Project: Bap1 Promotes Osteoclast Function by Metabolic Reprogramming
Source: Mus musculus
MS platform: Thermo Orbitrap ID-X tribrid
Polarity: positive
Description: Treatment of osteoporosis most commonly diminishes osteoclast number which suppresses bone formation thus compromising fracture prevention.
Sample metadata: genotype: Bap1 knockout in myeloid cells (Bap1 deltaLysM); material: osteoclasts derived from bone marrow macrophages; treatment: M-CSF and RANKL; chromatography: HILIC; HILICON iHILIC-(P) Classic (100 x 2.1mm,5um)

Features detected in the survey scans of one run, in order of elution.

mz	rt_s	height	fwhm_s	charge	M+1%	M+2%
175.071	645	2.8e3	52	-	-	-
388.254	645	2.3e3	13	-	-	-
132.077	647	3.2e4	10	-	-	-
175.114	647	1.7e4	13	-	-	-
165.051	647	1.4e4	152	-	-	-
393.907	647	3.5e3	31	-	-	-
146.027	647	3.0e3	50	-	-	-
162.009	649	1.7e4	69	-	-	-
252.163	649	8.8e3	11	-	-	-
146.118	649	4.0e3	61	-	-	-
127.098	649	3.9e3	15	-	-	-
460.880	649	3.7e3	65	-	-	-
147.092	649	3.4e3	19	-	-	-
210.112	649	2.2e3	15	-	-	-
146.980	651	1.2e5	15	-	-	-
114.066	651	7.4e4	40	1	4	-
189.135	651	8.1e3	13	-	-	-
70.065	651	8.1e3	27	-	-	-
97.065	651	7.6e3	13	-	-	-
183.102	651	4.2e3	56	-	-	-
438.898	651	3.3e3	27	-	-	-
119.086	653	2.7e3	15	-	-	-
87.044	653	2.7e3	31	-	-	-
190.097	653	2.3e3	29	-	-	-
91.029	655	3.9e4	21	-	-	-
151.097	655	1.1e4	44	-	-	-
258.920	655	6.9e3	169	-	-	-
392.915	655	4.8e3	40	-	-	-
750.790	655	4.2e3	44	-	-	-
134.118	655	3.7e3	48	-	-	-
144.928	655	3.1e3	23	-	-	-
280.945	657	4.0e3	13	-	-	-
772.772	657	3.8e3	48	-	-	-
101.060	657	3.6e3	86	-	-	-
770.810	657	3.6e3	48	-	-	-
181.028	657	2.8e3	19	-	-	-
198.953	659	7.9e4	25	-	-	-
276.930	659	1.6e4	184	-	-	-
133.063	659	4.6e3	13	-	-	-
177.975	659	4.3e3	50	-	-	-
456.853	659	3.2e3	15	-	-	-
239.164	659	3.2e3	10	-	-	-
113.060	659	3.1e3	23	-	-	-
440.850	659	3.1e3	42	-	-	-
182.092	659	2.9e3	12	-	-	-
123.055	661	1.6e5	19	-	-	-
102.128	661	6.0e4	19	-	-	-
277.977	661	1.1e4	136	-	-	-
596.809	661	9.0e3	61	-	-	-
125.038	661	5.1e3	174	-	-	-
71.060	661	3.0e3	27	-	-	-
227.128	661	3.0e3	10	-	-	-
204.138	661	2.9e3	8	-	-	-
482.862	663	4.8e3	69	-	-	-
224.950	663	4.3e3	61	-	-	-
200.128	663	4.3e3	119	-	-	-
193.134	663	3.7e3	119	-	-	-
161.096	663	3.1e3	35	-	-	-
354.939	663	2.9e3	13	-	-	-
163.087	663	2.6e3	38	-	-	-
125.060	663	2.3e3	13	-	-	-
427.378	663	2.3e3	27	-	-	-
181.108	663	2.1e3	12	-	-	-
162.128	665	5.4e3	75	-	-	-
220.133	665	3.2e3	23	-	-	-
374.895	665	2.7e3	19	-	-	-
214.927	665	2.4e3	29	-	-	-
126.103	665	2.2e3	15	-	-	-
146.980	666	1.6e5	29	-	-	-
417.866	666	1.3e4	10	-	-	-
104.082	666	7.4e3	17	-	-	-
297.242	666	4.1e3	25	-	-	-
658.827	666	3.9e3	38	-	-	-
186.124	666	3.8e3	63	-	-	-
113.035	666	3.5e3	59	-	-	-
728.809	666	3.0e3	25	-	-	-
167.107	666	2.9e3	23	-	-	-
135.055	666	2.9e3	19	-	-	-
269.175	666	2.8e3	19	-	-	-
376.893	668	5.3e3	23	-	-	-
106.086	668	3.6e3	44	-	-	-
142.098	668	3.2e3	31	-	-	-
145.979	668	3.2e3	10	-	-	-
594.845	670	1.1e4	54	-	-	-
111.080	670	5.5e3	35	-	-	-
594.832	670	4.0e3	59	-	-	-
410.041	670	3.8e3	50	-	-	-
291.272	670	3.8e3	27	-	-	-
124.040	670	3.5e3	31	-	-	-
255.159	670	3.2e3	36	-	-	-
167.093	670	3.1e3	12	-	-	-
210.112	670	2.9e3	33	-	-	-
206.154	672	7.4e3	165	-	-	-
69.045	672	7.3e3	84	-	-	-
133.063	672	4.6e3	13	-	-	-
220.118	672	3.1e3	12	-	-	-
197.117	672	3.1e3	42	-	-	-
150.103	672	3.1e3	35	-	-	-
171.102	672	2.6e3	36	-	-	-
434.855	674	4.7e3	67	-	-	-
144.985	674	4.0e3	13	-	-	-
393.920	674	3.9e3	25	-	-	-
161.082	674	3.5e3	48	-	-	-
226.144	674	2.9e3	21	-	-	-
241.965	674	2.0e3	13	-	-	-
114.066	676	6.6e4	25	-	-	-
234.206	676	6.3e3	69	-	-	-
161.096	676	4.7e3	29	-	-	-
179.093	676	4.3e3	40	-	-	-
278.212	676	3.9e3	17	-	-	-
219.994	676	3.9e3	61	-	-	-
277.927	676	3.3e3	25	-	-	-
95.049	676	3.1e3	36	-	-	-
401.247	676	2.6e3	13	-	-	-
414.887	676	2.2e3	21	-	-	-
103.087	676	2.2e3	15	-	-	-
748.827	678	4.9e3	71	-	-	-
150.077	678	4.3e3	86	-	-	-
187.108	678	4.2e3	77	-	-	-
122.060	678	3.8e3	42	-	-	-
193.108	678	3.5e3	71	-	-	-
146.027	678	3.1e3	35	-	-	-
204.123	678	2.5e3	17	-	-	-
115.087	680	8.0e4	15	-	-	-
298.912	680	1.5e4	73	-	-	-
173.478	680	1.3e4	13	-	-	-
412.873	680	5.9e3	61	-	-	-
154.086	680	4.8e3	136	-	-	-
279.960	680	4.8e3	109	-	-	-
618.790	680	4.1e3	54	-	-	-
260.915	680	3.8e3	50	-	-	-
99.044	680	2.6e3	15	-	-	-
254.175	680	2.5e3	31	-	-	-
98.073	682	5.7e3	15	-	-	-
116.082	682	5.5e3	12	-	-	-
478.848	682	4.6e3	63	-	-	-
183.061	682	3.9e3	71	-	-	-
109.065	682	2.9e3	38	-	-	-
267.159	682	2.3e3	15	-	-	-
604.384	684	2.8e4	8	1	33	-
74.071	684	1.3e4	29	-	-	-
125.082	684	8.9e3	219	-	-	-
280.902	684	8.1e3	40	-	-	-
163.133	684	6.8e3	163	-	-	-
398.875	684	6.5e3	54	-	-	-
324.909	684	4.5e3	35	-	-	-
195.138	684	4.3e3	96	-	-	-
156.102	684	4.2e3	48	-	-	-
204.138	684	3.5e3	17	-	-	-
456.837	684	3.4e3	50	-	-	-
405.200	684	2.6e3	36	-	-	-
89.035	684	2.3e3	10	-	-	-
136.062	686	5.7e4	36	-	-	-
396.899	686	4.5e4	75	-	-	-
235.966	686	1.5e4	107	-	-	-
151.097	686	1.1e4	25	-	-	-
202.925	686	8.7e3	61	-	-	-
514.858	686	8.5e3	10	-	-	-
236.909	686	7.4e3	82	-	-	-
131.082	686	7.3e3	93	-	-	-
139.075	686	6.0e3	50	-	-	-
302.976	686	5.4e3	178	-	-	-
181.122	686	4.6e3	23	-	-	-
133.063	686	4.6e3	23	-	-	-
162.113	686	4.4e3	12	-	-	-
313.176	686	4.1e3	29	-	-	-
291.272	686	3.8e3	15	-	-	-
209.154	686	3.5e3	17	-	-	-
436.869	686	3.4e3	17	-	-	-
155.107	686	3.3e3	36	-	-	-
574.839	686	3.3e3	42	-	-	-
154.098	686	3.2e3	19	-	-	-
227.201	686	2.8e3	27	-	-	-
192.102	686	2.4e3	19	-	-	-
132.077	688	4.1e4	10	-	-	-
276.196	688	1.9e4	303	1	20	-
103.956	688	7.9e3	61	-	-	-
258.891	688	7.4e3	33	-	-	-
418.869	688	6.8e3	59	-	-	-
199.108	688	3.9e3	63	-	-	-
128.954	689	6.1e4	13	-	-	-
111.055	689	1.9e4	193	-	-	-
76.076	689	6.1e3	31	-	-	-
420.857	689	5.8e3	40	-	-	-
105.954	689	4.7e3	38	-	-	-
269.211	689	4.4e3	54	-	-	-
162.076	689	4.1e3	63	-	-	-
87.067	689	3.9e3	15	-	-	-
518.840	689	3.8e3	25	-	-	-
193.122	689	3.3e3	25	-	-	-
177.127	689	3.1e3	29	-	-	-
239.164	689	2.8e3	21	-	-	-
141.114	691	1.7e4	8	-	-	-
152.107	691	7.9e3	176	-	-	-
111.080	691	5.8e3	26	-	-	-
112.039	691	3.8e3	57	-	-	-
182.118	691	2.9e3	19	-	-	-
220.133	691	2.6e3	13	-	-	-
418.881	693	3.4e4	48	-	-	-
302.884	693	5.1e3	25	-	-	-
